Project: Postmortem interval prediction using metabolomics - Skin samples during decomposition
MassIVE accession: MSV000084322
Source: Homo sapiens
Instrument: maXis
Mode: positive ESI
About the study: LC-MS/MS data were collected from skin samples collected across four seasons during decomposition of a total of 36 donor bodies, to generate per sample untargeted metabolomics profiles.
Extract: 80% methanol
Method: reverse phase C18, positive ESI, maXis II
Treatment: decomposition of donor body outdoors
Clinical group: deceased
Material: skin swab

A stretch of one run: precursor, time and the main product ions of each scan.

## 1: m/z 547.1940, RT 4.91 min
strong (>30%): 338.1089 337.1033
medium (5-30%): 545.3311 545.2958 335.0923 261.1091 233.0765
weak (<5%): 544.3423 531.3506 503.2928 491.2558 489.2912 470.2296 339.1047 337.1908 337.0246 336.0287 335.0565 317.1443 313.1309 243.1573 239.1164 234.0712 231.0927 231.0372 216.0937 181.0674 173.1410

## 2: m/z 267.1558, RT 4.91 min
strong (>30%): 267.1550
medium (5-30%): 251.1930 251.1439 249.1165 227.1725 211.1581 209.1105 203.1446 197.0771 187.1402 163.0824 163.0650 161.0939 155.1088 142.0532 139.0810 121.1054 121.0547 85.1044
weak (<5%): 265.2149 248.1429 224.2028 211.1129 115.1343 88.0437 87.0425

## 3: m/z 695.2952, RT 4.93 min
strong (>30%): 693.3725 693.2800 635.2795 597.4544 576.2236 575.2438 523.2665 515.2280 511.1538 451.2448 381.2228 379.1958 377.1781 366.1397 365.1312 361.2122 360.1821 351.2196 337.1034 277.1465 253.1468 235.1480 209.1354 195.1142 193.1180 191.1478 147.1167 144.1073

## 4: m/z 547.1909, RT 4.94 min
strong (>30%): 337.1045
medium (5-30%): 545.3314 545.2731 338.1099 335.0775 234.0849 233.0765
weak (<5%): 545.1884 529.3229 527.3232 491.3187 489.3159 431.1913 399.2665 367.1643 337.0405 336.1981 275.1321 248.0118 233.0346 229.1429 227.1305 215.1199 171.0747 163.1199 109.0336 95.0893 85.0643

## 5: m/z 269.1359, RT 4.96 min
strong (>30%): 269.1398
medium (5-30%): 267.1471 254.0798 251.1934 251.1679 237.1477 235.1549 233.1790 209.0634 199.1546 183.1741 182.0930 179.1372 153.1013 109.0789 97.0604

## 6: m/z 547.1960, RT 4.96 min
strong (>30%): 337.1056
medium (5-30%): 545.3240 338.1137 233.0729
weak (<5%): 547.1934 545.2291 544.3095 529.2430 527.3212 497.0209 463.0081 445.2874 417.1580 411.2443 337.1961 336.9778 335.1593 307.1651 267.1561 261.1037 239.1581 237.1942 235.7592 217.1299 212.1190 183.1087 175.0994 109.0680

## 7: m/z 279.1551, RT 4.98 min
strong (>30%): 279.1559
medium (5-30%): 263.1805 261.0669 205.1649 192.0806 188.1511 139.1146 132.0894 123.1153 121.0971 95.0786
weak (<5%): 277.1887 277.1350 264.1191 262.1453 261.1921 260.1701 249.2305 235.1558 233.2395 223.1023 215.0119 194.1223 186.1325 181.0787 163.1492 163.0753 137.0957

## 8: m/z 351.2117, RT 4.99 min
strong (>30%): 351.2086 349.1984
medium (5-30%): 349.2903 349.2417 335.1935 333.1396 331.1842 322.1519 314.2389 293.2075 291.1982 291.1698 275.1848 255.1183 235.0829 234.0811 215.0678 175.0753 173.0815 167.1056 163.0290 160.0248 149.0703 125.0962 123.0478 111.0816 99.0424 97.9141

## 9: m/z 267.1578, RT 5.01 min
strong (>30%): 267.1559
medium (5-30%): 265.1457 249.2161 249.1395 210.0564 195.0612 189.1659 162.1056 161.0895 101.0561 85.0568
weak (<5%): 265.1833 225.1195 223.1277 215.0615 185.1326 149.1319 105.0650

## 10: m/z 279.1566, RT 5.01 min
strong (>30%): 279.1558
medium (5-30%): 277.2198 277.1310 277.1140 263.2281 263.2012 263.1738 261.2197 261.1939 261.1434 219.1730 217.1102 215.1925 197.1581 173.1344 167.1467 163.1465 163.1112 163.0744 149.1319 144.0575 141.1280 141.1046 141.0835 95.0829 93.0733 91.0525 85.0940

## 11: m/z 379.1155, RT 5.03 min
strong (>30%): 379.1129
medium (5-30%): 377.2416 237.1134 235.1382 179.1055
weak (<5%): 363.2908 363.2084 363.1537 353.1873 324.2947 319.1790 303.1201 282.1869 261.1446 251.1978 235.1693 233.1574 221.1415 207.1037 204.1432 195.0684 193.1292 182.0644 171.0574 163.0115 153.1226 147.1173 139.1085

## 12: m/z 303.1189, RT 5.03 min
strong (>30%): 303.1219
medium (5-30%): 301.1386 285.1901 265.2113 195.0995 169.0721 150.0519 107.0819
weak (<5%): 301.2200 297.1092 287.2416 283.1554 269.1090 265.2425 263.1396 249.2248 245.0569 237.1193 217.2270 205.0715 199.2004 191.0801 175.0738 173.0810 145.0926 145.0790 131.0847

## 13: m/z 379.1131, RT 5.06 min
strong (>30%): 377.2766 377.2367 375.1364 367.1340 363.2584 344.2243 343.2306 317.1523 279.1633 273.1371 273.0713 267.1475 262.1550 261.1050 259.1195 223.1695 215.1452 211.0007 207.1325 177.0951 149.1328 149.0551 97.1025 95.0881 87.0498
medium (5-30%): 361.1558 265.1372 261.0558

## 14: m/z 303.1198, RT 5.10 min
strong (>30%): 303.1206
medium (5-30%): 261.1355 243.0874 197.1204 191.0302 149.0580 111.1140 111.0377
weak (<5%): 301.1454 301.1107 285.0891 284.0260 265.2409 252.1875 241.1924 227.1752 227.0130 225.1430 215.1031 207.0551 205.1649 193.0578

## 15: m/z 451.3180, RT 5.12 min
strong (>30%): 451.3167 268.2641
medium (5-30%): 449.2463 269.2606
weak (<5%): 449.2918 449.1980 389.2328 270.2735 261.1026 211.2052 125.1341

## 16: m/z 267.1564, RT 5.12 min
strong (>30%): 267.1554
medium (5-30%): 265.2499 265.1727 265.1397 251.1978 251.1278 249.1328 229.0669 221.1424 207.1793 204.1437 199.0814 189.0761 164.0783 121.1103
weak (<5%): 141.1408 123.0512

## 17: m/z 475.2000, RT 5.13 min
strong (>30%): 473.2934 473.2294 268.2573 261.1096 163.0779 117.0938
medium (5-30%): 415.1870 403.2145 373.2293 355.1576 281.1492 269.2490 268.3206 264.1545 262.1062 261.1455 239.1314 239.0695 237.0724 233.0935 233.0607 231.0968 221.1144 206.0437 201.1284 193.0269 176.1053 149.0664

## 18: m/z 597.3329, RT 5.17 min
strong (>30%): 595.3473
medium (5-30%): 595.0604 580.4238 519.0914 511.2213 446.2628 437.2267 385.1637 385.0674 371.3412 365.0685 361.1765 359.1833 359.1507 357.1469 351.2086 337.0919 333.1935 312.1232 311.1231 310.1693 277.1101 268.1639 255.1447 211.1225 181.0689 176.1275 125.0966

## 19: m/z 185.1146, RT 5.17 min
strong (>30%): 185.1142
medium (5-30%): 167.1433 167.1090 166.0928 127.1180 114.0929

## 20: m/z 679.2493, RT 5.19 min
strong (>30%): 365.1355 337.1024
medium (5-30%): 677.3586 438.2114 437.1930 367.1371 366.1380 338.1017 337.2333 267.1162
weak (<5%): 677.3156 491.2570 475.2590 467.1729 416.9537 390.1548 381.2228 365.0299 347.2452 339.1148 279.1630 268.1728 262.1117 255.0560 251.1133 233.0551 180.1032 143.1085

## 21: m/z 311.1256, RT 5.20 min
strong (>30%): 311.1229 295.2286 295.1890 277.2188
medium (5-30%): 309.2108 293.2090 291.1965 273.1848 269.0545 263.1996 257.1881 256.1380 235.1520 229.1091 211.8199 185.1209 181.1325 180.1127 179.0965 177.1327 173.0907 154.0776 153.0712 149.0710 142.9409 107.0565 95.0866 93.0612

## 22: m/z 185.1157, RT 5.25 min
strong (>30%): 185.1143
medium (5-30%): 139.1146
weak (<5%): 167.1301

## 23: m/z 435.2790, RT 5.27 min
strong (>30%): 435.2815 433.2559
medium (5-30%): 433.2168 433.0843 419.1986 418.1896 417.2781 417.2322 415.2747 415.2245 381.2896 365.1171 359.1847 335.1773 315.1845 291.1545 279.1889 261.0959 233.0798 227.1788 199.1338 195.0626 192.1116 190.0789 169.0858 155.0903 111.0756 95.0832

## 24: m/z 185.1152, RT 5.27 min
strong (>30%): 185.1147
medium (5-30%): 162.0051 149.0886 141.0935 97.0455

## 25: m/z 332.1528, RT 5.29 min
strong (>30%): 149.0579
medium (5-30%): 330.2340 317.0900 315.1616 314.9209 314.2772 314.2407 313.2417 313.1696 297.2566 295.2398 295.2095 280.2002 278.2194 277.2348 268.2398 257.2168 236.1193 205.0858 201.0987 194.1220 189.1159 187.1219 173.9084 150.0442 137.1026 109.0905 105.0315

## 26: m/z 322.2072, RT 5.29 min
strong (>30%): 322.2114 320.3224 320.2653 320.1895 307.1823 279.1504 275.2099 275.1140 272.2596 259.1424 227.0950 221.1429 201.0384 191.1206 87.0300
medium (5-30%): 312.1539 305.1712 302.3045 296.0578 287.1961 283.2607 283.2377 277.2672 262.1176 209.1203

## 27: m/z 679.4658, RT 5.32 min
strong (>30%): 679.4573 365.1368 337.0985
medium (5-30%): 677.3942 367.2159 366.1404 338.1123
weak (<5%): 589.3734 564.3268 495.2781 431.0936 409.2860 387.2078 381.1267 368.2089 367.1720 366.1048 365.2605 365.2086 363.1153 341.1996 339.1103 337.0307 327.1388 321.0956 307.1570 221.1176 215.0995

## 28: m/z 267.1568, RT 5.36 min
strong (>30%): 251.0155 250.1129 249.2013 249.1766 249.1624 225.1243 221.1886 221.0454 216.1378 211.0931 191.0312 172.9837 172.1134 163.1428 163.0855 155.1041 149.0688 125.0953 123.0763 107.0854
medium (5-30%): 191.0858

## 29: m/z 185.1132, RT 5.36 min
strong (>30%): 167.0703 131.9716 124.9324 116.9740 107.0890 82.0531
medium (5-30%): 97.1087

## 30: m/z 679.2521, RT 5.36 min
strong (>30%): 365.1322 337.1030
medium (5-30%): 366.1408 365.2299 365.0512 338.1041
weak (<5%): 677.3647 491.2378 367.1440 366.1967 365.1856 363.2220 363.1691 363.1241 249.1088

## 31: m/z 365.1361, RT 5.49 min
strong (>30%): 363.2019 363.1273 349.2080 347.2166 332.1602 325.9966 291.1747 271.1173 271.0965 243.1043 236.1310 221.1358 211.1737 211.0984 205.1177 179.1239 173.1334 163.0754 159.0287 151.1160 99.0823
medium (5-30%): 363.1640 176.0350

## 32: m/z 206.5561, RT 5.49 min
strong (>30%): 105.0318
medium (5-30%): 195.1232 194.9801 130.0607 112.9658 106.0341 95.0540

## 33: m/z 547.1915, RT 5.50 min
strong (>30%): 337.1044
medium (5-30%): 545.3298 545.3065 339.1088 338.1052 233.0766
weak (<5%): 545.1376 544.3179 529.3234 391.7135 215.1284

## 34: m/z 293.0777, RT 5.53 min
strong (>30%): 293.0760
medium (5-30%): 291.1488
weak (<5%): 291.1993 277.2057 277.0915 275.1571 258.1820 233.0771 223.1451 221.1094 215.1641 175.1358 171.1022 167.8123 167.0428 163.0287 151.1103 151.0742 150.0717 150.0337 149.0614 149.0467 143.1008 141.0840 113.0960 107.0499 105.0329 99.0798

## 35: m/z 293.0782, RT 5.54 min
strong (>30%): 293.0806
medium (5-30%): 291.1860 149.0579
weak (<5%): 291.1234 285.0746 277.2243 277.1780 277.0812 251.1590 247.2009 233.1549 231.1938 230.1735 219.0150 215.0212 179.1086 171.1234 150.0616 149.1333 139.0811 131.0026 125.1012 107.0813 95.0521

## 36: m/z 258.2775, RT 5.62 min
strong (>30%): 258.2772
medium (5-30%): 239.2107 222.1788 221.1625 203.1809 193.1908 193.1466 164.0777 151.1395 135.1160 133.0999 125.0946 109.0988 105.0676 99.0741 97.0568 95.0826 83.0784
weak (<5%): 199.0941 93.0580

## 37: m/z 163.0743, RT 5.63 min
strong (>30%): 163.0779 105.0337
weak (<5%): 75.3669

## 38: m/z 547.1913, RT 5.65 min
strong (>30%): 337.1024
medium (5-30%): 545.3553 545.1843 338.1130 338.0815 233.0780
weak (<5%): 545.2385 545.0956 451.2820 338.0259 337.2066 317.1799 261.1137 253.1379 233.0284 227.1230 213.1150 203.0553

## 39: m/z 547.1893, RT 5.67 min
strong (>30%): 545.3612 337.1040
medium (5-30%): 545.3156 545.2585 545.1808 338.1062 233.0776
weak (<5%): 544.3331 541.8882 529.2964 527.3177 511.3333 504.3120 479.2363 448.3243 407.2146 391.0079 339.1281 338.2391 337.2122 335.2310 329.2010 235.0924 234.0750 143.1080

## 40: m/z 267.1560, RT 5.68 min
strong (>30%): 267.1535
medium (5-30%): 265.1436 251.1996 249.1914 249.0835 232.1747 193.1069 181.1209 161.0994 155.1076 153.1324 141.0937 123.0712 121.0630
weak (<5%): 189.1584

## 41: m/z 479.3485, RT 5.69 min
strong (>30%): 479.3484 296.2929
medium (5-30%): 477.3129 477.2767 297.2973
weak (<5%): 477.2320 465.3297 461.2980 441.2693 333.2078 299.1550 297.2406 286.0771 267.1473 258.2674 253.1387 251.1222 241.2008 240.1303 239.1798 233.0858 225.1891 220.0723 166.0826 158.0556 137.0912 126.0814 113.0931

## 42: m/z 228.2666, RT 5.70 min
strong (>30%): 191.1410 189.1167 167.0970 167.0638 113.1050 99.0356

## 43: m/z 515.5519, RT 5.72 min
strong (>30%): 258.2785
medium (5-30%): 515.5478 259.2774
weak (<5%): 259.2396

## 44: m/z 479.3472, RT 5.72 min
strong (>30%): 479.3440 296.2975 233.0724
medium (5-30%): 477.2882 445.3255 443.2954 399.2599 381.2620 362.2640 349.1531 335.1757 333.2103 321.2084 304.0954 295.1595 279.1171 268.1656 261.1103 260.1881 233.1848 195.0710 186.1121 184.1144 175.1080 161.1327 161.0956 158.0937 109.0983

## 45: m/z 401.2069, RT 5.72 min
strong (>30%): 401.2019
medium (5-30%): 399.3238 399.2757 367.2639 345.1527 345.1116 160.9851
weak (<5%): 399.0590 385.2391 381.0955 373.2397 366.3374 347.1578 346.1582 343.2174 338.1567 327.6908 305.6923 279.2017 278.1635 227.1175 222.1762 205.1563 205.0857 197.0725 175.1168 147.0423 99.0771

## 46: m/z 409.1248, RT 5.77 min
strong (>30%): 409.1217
medium (5-30%): 407.2437 407.1424 391.2911 385.1778 375.2927 371.2160 367.0810 349.2376 349.2129 341.1967 309.2578 306.1932 295.2056 278.2390 267.0591 253.1828 249.2196 247.0339 233.0826 227.1395 218.2016 214.0135 201.0597 189.1545 175.1029 125.1006 109.1046

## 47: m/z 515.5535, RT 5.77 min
strong (>30%): 258.2776
medium (5-30%): 515.5520 259.2812 201.1487 149.0604
weak (<5%): 513.3186 468.2837 397.1996 387.1879 385.2268 371.1336 360.2542 348.1481 344.2331 331.1074 303.1667 300.2961 223.1403 213.1099 198.0607 195.1005 175.0593 155.1002 153.0952 145.1035 124.0831 109.1020 105.0723

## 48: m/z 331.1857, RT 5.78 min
strong (>30%): 331.1837 149.0577
medium (5-30%): 315.1326 247.1485 163.0742 149.0266 119.0470 111.1189 105.0355
weak (<5%): 311.2447 295.2717 295.1949 295.0488 293.2523 272.1500 256.1908 251.1416 247.0935 245.0653 243.0914 213.0695 197.0233 164.0347 149.0067 136.0700 107.0879 106.0293 81.0216

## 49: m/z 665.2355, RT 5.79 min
strong (>30%): 663.4114 351.1199 345.1756 337.1006
medium (5-30%): 663.3600 662.4446 662.3723 445.2716 395.0505 367.1006 365.1330 353.2332 353.1760 353.1386 352.1372 352.1217 351.2106 351.0534 349.1990 347.1838 346.1572 338.0966 277.1462 233.1469 213.1541 195.0858 166.0856 159.0702

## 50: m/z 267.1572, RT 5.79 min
strong (>30%): 267.1552
medium (5-30%): 265.1443 249.1691 233.1910 221.1615 215.0281 211.1084 176.0702 173.1020 172.1490 169.1234 155.0249 113.0535 98.9862 97.1034 95.0795
weak (<5%): 264.9912 251.1960 231.2195 150.1031 127.0857

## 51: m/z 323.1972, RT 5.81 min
strong (>30%): 323.1973 267.1301 211.0732 136.9990
medium (5-30%): 268.1009 250.1318 249.1330 193.0651 193.0449 155.0107 138.0024
weak (<5%): 307.2511 297.2073 289.2189 273.1655 269.1681 268.1384 267.0870 265.2535 259.2038 212.0803 207.0638 199.1418 193.0180 192.9884 136.9166 135.1148 121.0657
